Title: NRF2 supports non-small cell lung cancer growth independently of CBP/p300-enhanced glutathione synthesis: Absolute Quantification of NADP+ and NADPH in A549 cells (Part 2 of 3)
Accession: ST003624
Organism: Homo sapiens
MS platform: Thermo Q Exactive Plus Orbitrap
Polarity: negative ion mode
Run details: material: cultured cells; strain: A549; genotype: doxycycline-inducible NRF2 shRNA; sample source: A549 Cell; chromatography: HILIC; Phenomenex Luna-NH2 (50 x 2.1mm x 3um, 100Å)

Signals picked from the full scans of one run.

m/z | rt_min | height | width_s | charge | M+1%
116.929 | 6.38 | 2.1e5 | 17 | - | -
156.944 | 6.38 | 1.1e6 | 2 | - | -
94.981 | 6.40 | 1.2e6 | 6 | - | -
61.988 | 6.40 | 9.9e5 | 11 | - | -
73.030 | 6.40 | 4.2e5 | 4 | - | -
76.970 | 6.40 | 3.5e5 | 4 | - | -
96.970 | 6.40 | 2.0e5 | 10 | - | -
172.966 | 6.40 | 8.3e4 | 10 | - | -
127.002 | 6.41 | 1.9e6 | 5 | - | -
155.947 | 6.41 | 1.7e6 | 14 | - | -
142.020 | 6.41 | 1.6e6 | 3 | 1 | 19
175.043 | 6.41 | 1.0e6 | 3 | - | -
68.996 | 6.41 | 1.2e5 | 21 | - | -
132.982 | 6.42 | 4.7e5 | 5 | - | -
155.947 | 6.44 | 1.6e6 | 1 | - | -
141.012 | 6.44 | 2.9e5 | 7 | - | -
156.944 | 6.44 | 1.1e6 | 4 | - | -
76.970 | 6.45 | 3.4e5 | 5 | - | -
142.020 | 6.47 | 1.5e6 | 1 | - | -
89.025 | 6.47 | 2.6e5 | 29 | - | -
61.021 | 6.48 | 6.5e4 | 2 | - | -
143.021 | 6.49 | 3.2e5 | 6 | - | -
141.012 | 6.49 | 2.9e5 | 7 | - | -
172.952 | 6.49 | 6.8e4 | 3 | - | -
94.981 | 6.50 | 1.1e6 | 4 | - | -
172.951 | 6.50 | 8.1e4 | 13 | - | -
175.043 | 6.50 | 1.1e6 | 7 | - | -
156.944 | 6.50 | 1.1e6 | 1 | - | -
155.947 | 6.51 | 1.6e6 | 5 | - | -
82.954 | 6.52 | 2.2e5 | 14 | - | -
142.020 | 6.53 | 1.5e6 | 1 | - | -
73.030 | 6.53 | 4.1e5 | 8 | - | -
154.941 | 6.54 | 1.2e5 | 7 | - | -
60.020 | 6.54 | 8.2e4 | 4 | - | -
156.944 | 6.54 | 1.1e6 | 5 | - | -
142.020 | 6.55 | 1.6e6 | 3 | - | -
61.988 | 6.55 | 1.0e6 | 19 | - | -
141.012 | 6.55 | 3.0e5 | 12 | - | -
172.951 | 6.55 | 8.0e4 | 7 | - | -
141.012 | 6.56 | 2.9e5 | 5 | - | -
94.981 | 6.57 | 1.1e6 | 7 | - | -
73.030 | 6.57 | 4.1e5 | 2 | - | -
76.970 | 6.57 | 3.5e5 | 5 | - | -
175.043 | 6.58 | 9.8e5 | 4 | - | -
217.014 | 6.58 | 3.1e5 | 392 | - | -
141.023 | 6.58 | 2.8e5 | 111 | - | -
116.929 | 6.58 | 2.1e5 | 12 | - | -
172.966 | 6.58 | 7.6e4 | 9 | - | -
155.947 | 6.61 | 1.7e6 | 5 | - | -
142.020 | 6.61 | 1.6e6 | 2 | - | -
132.982 | 6.61 | 4.5e5 | 11 | - | -
90.972 | 6.61 | 6.7e4 | 52 | - | -
60.017 | 6.62 | 1.8e6 | 1 | 1 | 4
388.945 | 6.63 | 1.2e5 | 10 | - | -
175.043 | 6.66 | 9.9e5 | 3 | - | -
76.970 | 6.66 | 3.3e5 | 4 | - | -
156.057 | 6.66 | 2.8e5 | 233 | - | -
60.017 | 6.68 | 1.9e6 | 3 | - | -
156.944 | 6.68 | 1.0e6 | 1 | - | -
172.951 | 6.68 | 8.3e4 | 8 | - | -
132.982 | 6.68 | 4.5e5 | 3 | - | -
154.941 | 6.69 | 1.2e5 | 16 | - | -
76.970 | 6.70 | 2.8e5 | 1 | - | -
60.017 | 6.72 | 1.8e6 | 1 | 1 | 4
175.043 | 6.72 | 1.0e6 | 5 | - | -
60.017 | 6.74 | 1.8e6 | 3 | - | -
155.947 | 6.77 | 1.6e6 | 9 | - | -
76.970 | 6.77 | 3.2e5 | 4 | - | -
141.012 | 6.77 | 2.9e5 | 12 | - | -
172.951 | 6.77 | 8.6e4 | 11 | - | -
127.002 | 6.78 | 1.8e6 | 7 | - | -
142.020 | 6.78 | 1.6e6 | 3 | - | -
156.944 | 6.78 | 1.1e6 | 6 | - | -
175.043 | 6.78 | 1.0e6 | 3 | - | -
94.981 | 6.78 | 1.1e6 | 10 | - | -
61.988 | 6.78 | 9.9e5 | 6 | - | -
156.944 | 6.80 | 1.0e6 | 3 | - | -
116.929 | 6.81 | 2.2e5 | 52 | - | -
172.966 | 6.81 | 7.3e4 | 11 | - | -
73.030 | 6.81 | 4.0e5 | 3 | - | -
127.002 | 6.82 | 1.7e6 | 5 | - | -
141.012 | 6.82 | 2.7e5 | 6 | - | -
154.942 | 6.84 | 1.2e5 | 3 | - | -
61.988 | 6.86 | 9.7e5 | 2 | - | -
76.970 | 6.86 | 3.0e5 | 3 | - | -
142.017 | 6.86 | 7.3e4 | 6 | - | -
141.012 | 6.87 | 2.9e5 | 7 | - | -
82.954 | 6.87 | 2.5e5 | 10 | - | -
155.947 | 6.88 | 1.7e6 | 5 | - | -
156.944 | 6.88 | 1.2e6 | 4 | - | -
143.021 | 6.90 | 3.0e5 | 10 | - | -
60.017 | 6.91 | 1.6e6 | 1 | - | -
76.970 | 6.91 | 2.9e5 | 3 | - | -
141.012 | 6.92 | 2.9e5 | 5 | - | -
141.012 | 6.93 | 2.9e5 | 4 | - | -
154.941 | 6.93 | 1.2e5 | 4 | - | -
94.981 | 6.94 | 1.2e6 | 8 | - | -
89.025 | 6.94 | 2.3e5 | 2 | - | -
172.950 | 6.94 | 7.9e4 | 9 | - | -
61.988 | 6.95 | 9.8e5 | 5 | - | -
